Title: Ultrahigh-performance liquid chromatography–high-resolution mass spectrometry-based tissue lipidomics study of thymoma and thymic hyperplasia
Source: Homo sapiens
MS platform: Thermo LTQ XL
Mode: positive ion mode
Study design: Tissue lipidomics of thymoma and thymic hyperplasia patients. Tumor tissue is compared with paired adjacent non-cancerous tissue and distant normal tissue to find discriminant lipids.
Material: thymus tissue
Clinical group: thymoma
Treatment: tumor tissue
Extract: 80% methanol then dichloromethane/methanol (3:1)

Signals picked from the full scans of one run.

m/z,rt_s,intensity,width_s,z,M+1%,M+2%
198.723,409,1.0e4,9,-,-,-
788.588,409,1.0e4,8,-,-,-
788.966,409,1.0e4,16,-,-,-
785.350,409,9.9e3,3,-,-,-
820.520,409,9.5e3,21,-,-,-
776.622,409,9.3e3,8,-,-,-
785.756,409,9.1e3,4,-,-,-
870.541,409,8.4e3,8,-,-,-
781.619,409,8.1e3,8,3,106,-
1195.337,409,7.2e3,5,-,-,-
782.367,410,2.9e4,13,2,67,-
782.349,410,2.6e4,14,2,104,-
819.604,410,2.3e4,13,-,-,-
793.558,410,1.9e4,5,2,100,-
781.572,410,1.9e4,10,2,62,-
782.979,410,1.6e4,12,-,-,-
782.183,410,1.4e4,13,-,-,-
776.253,410,1.1e4,12,-,-,-
781.864,410,9.5e3,7,3,155,-
782.064,410,8.9e3,9,-,-,-
196.825,410,4.1e4,5,-,-,-
782.359,410,3.8e4,7,1,45,-
782.377,410,3.7e4,10,3,138,-
782.389,410,3.1e4,12,3,162,-
783.732,410,2.2e4,15,-,-,-
782.286,410,2.0e4,10,2,105,-
783.889,410,2.0e4,10,-,-,-
241.421,410,1.1e4,6,-,-,-
781.891,410,1.1e4,7,-,-,-
196.903,410,9.8e3,21,-,-,-
784.455,410,9.6e3,12,-,-,-
784.412,410,9.4e3,5,-,-,-
784.316,410,9.1e3,10,3,163,-
782.676,411,8.7e4,12,1,34,-
782.481,411,8.1e4,11,1,43,-
782.659,411,7.8e4,12,-,-,-
783.507,411,5.1e4,10,1,26,22
783.479,411,4.1e4,13,-,-,-
273.493,411,3.4e4,9,-,-,-
782.259,411,2.8e4,10,2,105,-
782.934,411,1.3e4,13,-,-,-
782.107,411,1.1e4,14,-,-,-
196.146,411,1.0e4,14,-,-,-
785.672,411,9.4e3,9,-,-,-
849.568,411,9.3e3,8,-,-,-
810.546,411,9.2e3,12,-,-,-
781.972,411,7.8e3,9,-,-,-
781.983,411,7.3e3,12,-,-,-
782.490,412,7.5e4,13,1,47,18
782.298,412,2.3e4,14,2,111,-
782.831,412,2.0e4,14,2,72,-
885.615,412,1.4e4,15,-,-,-
782.132,412,1.3e4,10,-,-,-
817.548,412,1.0e4,12,2,81,-
808.364,412,1.0e4,4,-,-,-
176.797,412,1.0e4,11,-,-,-
785.300,412,9.9e3,8,-,-,-
1194.835,412,7.4e3,11,-,-,-
429.185,413,1.8e4,14,-,-,-
783.410,413,1.8e4,16,3,108,-
782.214,413,1.7e4,12,-,-,-
808.312,413,1.2e4,8,2,92,-
176.685,413,1.1e4,10,-,-,-
783.014,413,8.7e3,4,-,-,-
809.612,414,7.7e4,5,1,26,28
782.425,414,3.5e4,15,-,-,-
830.562,414,2.5e4,12,-,-,-
198.857,414,1.9e4,12,-,-,-
782.918,414,1.5e4,15,3,85,-
618.025,414,1.4e4,15,-,-,-
965.662,414,1.4e4,15,-,-,-
784.845,414,1.2e4,11,-,-,-
808.299,414,1.1e4,6,2,70,-
198.979,414,1.1e4,10,-,-,-
241.418,414,9.9e3,15,-,-,-
196.743,414,8.3e3,15,-,-,-
202.148,415,3.1e4,13,-,-,-
809.661,415,2.9e4,11,1,31,-
884.612,415,2.7e4,12,-,-,-
202.399,415,1.7e4,13,-,-,-
315.321,415,1.1e4,13,-,-,-
811.260,415,1.0e4,7,-,-,-
198.985,415,9.3e3,12,-,-,-
781.571,415,8.3e3,4,-,-,-
190.751,415,7.8e3,11,-,-,-
524.418,415,7.6e3,8,-,-,-
732.523,416,6.3e4,7,1,34,-
782.449,416,3.2e4,7,-,-,-
768.589,416,1.9e4,25,1,68,-
782.908,416,1.3e4,16,-,-,-
198.724,416,9.1e3,4,-,-,-
782.497,417,6.4e4,4,-,-,-
808.702,417,3.2e4,9,1,52,-
808.670,417,3.2e4,8,1,52,28
808.470,417,3.1e4,9,1,37,-
809.670,417,1.8e4,12,1,50,-
808.415,417,1.6e4,11,3,122,-
732.629,417,1.4e4,4,-,-,-
831.568,417,1.3e4,13,-,-,-
812.540,417,1.3e4,19,-,-,-
732.457,417,1.2e4,4,-,-,-
808.916,417,1.1e4,5,-,-,-
808.287,417,9.4e3,5,2,83,-
740.557,417,9.0e3,8,-,-,-
680.478,417,7.5e3,13,-,-,-
809.552,418,5.2e4,5,-,-,-
808.512,418,5.1e4,12,1,44,-
808.456,418,2.1e4,7,-,-,-
116.070,418,1.4e4,13,-,-,-
808.784,418,1.3e4,10,-,-,-
743.577,418,1.2e4,15,-,-,-
809.720,418,1.2e4,4,-,-,-
808.807,418,1.1e4,7,-,-,-
808.341,418,1.0e4,7,-,-,-
808.854,418,9.5e3,6,-,-,-
808.751,418,9.4e3,10,-,-,-
733.536,418,4.1e4,9,-,-,-
808.654,418,3.9e4,13,1,50,-
754.574,418,2.2e4,11,1,44,-
904.588,418,1.5e4,12,1,48,-
183.140,418,1.3e4,26,-,-,-
924.551,418,1.3e4,10,-,-,-
808.389,418,1.2e4,7,3,116,-
808.772,418,1.1e4,4,-,-,-
733.491,418,8.7e3,5,-,-,-
810.788,418,7.7e3,4,-,-,-
358.367,418,7.2e3,7,-,-,-
808.535,419,6.4e4,11,1,48,-
808.642,419,4.2e4,14,1,46,-
928.586,419,2.0e4,6,1,46,-
754.534,419,1.2e4,10,-,-,-
661.526,419,1.0e4,9,-,-,-
732.524,420,4.8e4,9,-,-,-
732.588,420,4.3e4,27,1,47,-
732.479,420,1.5e4,5,-,-,-
130.085,420,8.5e3,5,-,-,-
392.286,420,8.1e3,11,-,-,-
808.660,421,3.0e4,4,-,-,-
780.587,421,2.3e4,9,1,52,-
732.620,422,1.7e4,5,-,-,-
816.550,422,1.4e4,13,-,-,-
813.544,422,7.2e3,5,-,-,-
732.496,423,1.4e4,6,-,-,-
116.143,423,9.6e3,9,-,-,-
274.273,423,7.9e3,13,-,-,-
774.539,424,1.9e4,18,1,60,-
816.585,424,1.5e4,11,-,-,-
759.518,425,6.7e4,18,1,25,-
759.470,425,4.4e4,13,-,-,-
168.462,425,3.8e4,3,-,-,-
760.691,425,1.4e4,11,-,-,-
846.540,425,9.4e3,24,-,-,-
538.517,425,9.4e3,13,-,-,-
759.630,426,5.9e4,15,1,37,-
196.825,426,4.4e4,17,-,-,-
874.534,426,3.2e4,15,-,-,-
198.710,426,2.5e4,4,-,-,-
761.001,426,2.4e4,15,-,-,-
758.964,426,1.9e4,6,-,-,-
759.730,426,1.7e4,4,-,-,-
759.041,426,1.5e4,5,3,135,-
759.169,426,1.5e4,15,-,-,-
758.923,426,1.4e4,5,-,-,-
758.450,426,8.3e4,13,1,45,-
759.503,426,6.8e4,15,1,40,-
283.741,426,3.8e4,26,-,-,-
758.778,426,3.6e4,13,-,-,-
758.819,426,3.3e4,9,2,51,-
759.400,426,2.8e4,8,3,118,-
1172.830,426,2.2e4,11,-,-,-
769.555,426,2.1e4,8,2,97,-
758.119,426,1.8e4,13,-,-,-
758.171,426,1.7e4,15,-,-,-
758.104,426,1.7e4,12,-,-,-
794.049,426,1.7e4,12,-,-,-
760.309,426,1.5e4,11,3,149,-
1158.835,426,1.4e4,6,-,-,-
759.215,426,1.4e4,12,-,-,-
315.327,426,1.2e4,12,-,-,-
196.746,426,1.0e4,18,-,-,-
198.699,426,8.3e3,8,-,-,-
758.328,427,4.2e4,8,1,41,23
758.805,427,3.7e4,7,1,43,29
758.874,427,3.0e4,20,2,68,-
759.879,427,2.2e4,5,1,45,-
758.258,427,2.2e4,14,-,-,-
758.141,427,1.6e4,9,-,-,-
758.986,427,1.6e4,10,3,108,-
759.829,427,1.6e4,13,2,62,-
760.785,427,1.4e4,11,-,-,-
758.052,427,1.1e4,4,-,-,-
760.008,427,1.1e4,9,-,-,-
111.091,427,9.9e3,17,-,-,-
760.925,427,9.8e3,10,-,-,-
196.828,428,4.7e4,12,-,-,-
189.770,428,4.0e4,12,-,-,-
189.895,428,3.0e4,19,-,-,-
758.238,428,2.7e4,6,2,150,-
758.930,428,2.4e4,13,3,90,-
759.368,428,2.3e4,10,3,104,-
